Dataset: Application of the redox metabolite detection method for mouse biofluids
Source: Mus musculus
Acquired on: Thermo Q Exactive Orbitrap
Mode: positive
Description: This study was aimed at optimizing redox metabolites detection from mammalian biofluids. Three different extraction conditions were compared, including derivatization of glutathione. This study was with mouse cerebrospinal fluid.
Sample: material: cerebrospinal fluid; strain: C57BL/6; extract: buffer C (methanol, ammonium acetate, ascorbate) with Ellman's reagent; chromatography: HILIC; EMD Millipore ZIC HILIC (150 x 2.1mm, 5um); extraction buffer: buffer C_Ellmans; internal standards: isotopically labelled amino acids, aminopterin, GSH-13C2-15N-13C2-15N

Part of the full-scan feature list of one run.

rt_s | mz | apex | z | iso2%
723 | 305.268 | 3.2e4 | - | -
723 | 74.094 | 2.9e4 | - | -
723 | 154.086 | 2.9e4 | - | -
723 | 277.940 | 2.8e4 | - | -
723 | 127.075 | 2.8e4 | - | -
723 | 193.122 | 2.8e4 | - | -
723 | 72.081 | 2.7e4 | - | -
723 | 229.235 | 2.6e4 | - | -
723 | 170.129 | 2.4e4 | - | -
723 | 225.196 | 2.0e4 | - | -
723 | 197.008 | 2.0e4 | - | -
723 | 121.101 | 1.7e4 | - | -
725 | 250.051 | 4.9e4 | - | -
725 | 297.057 | 4.7e4 | - | -
725 | 521.381 | 3.5e4 | - | -
725 | 245.960 | 2.8e4 | - | -
725 | 153.127 | 2.7e4 | - | -
725 | 168.123 | 2.4e4 | - | -
725 | 203.143 | 2.0e4 | - | -
727 | 278.974 | 5.8e4 | - | -
727 | 236.998 | 4.5e4 | - | -
727 | 259.938 | 4.2e4 | - | -
727 | 363.923 | 3.4e4 | - | -
727 | 252.123 | 2.8e4 | - | -
727 | 178.035 | 2.8e4 | - | -
727 | 256.030 | 2.8e4 | - | -
727 | 177.039 | 2.6e4 | - | -
727 | 278.012 | 2.3e4 | - | -
727 | 226.097 | 2.2e4 | - | -
727 | 117.139 | 2.1e4 | - | -
730 | 302.989 | 1.2e5 | - | -
730 | 499.950 | 5.9e4 | - | -
730 | 284.991 | 5.7e4 | - | -
730 | 177.055 | 3.5e4 | - | -
730 | 349.929 | 3.3e4 | - | -
730 | 211.169 | 3.1e4 | - | -
730 | 482.939 | 3.0e4 | - | -
730 | 180.110 | 2.7e4 | - | -
730 | 220.925 | 2.6e4 | - | -
730 | 131.086 | 2.5e4 | - | -
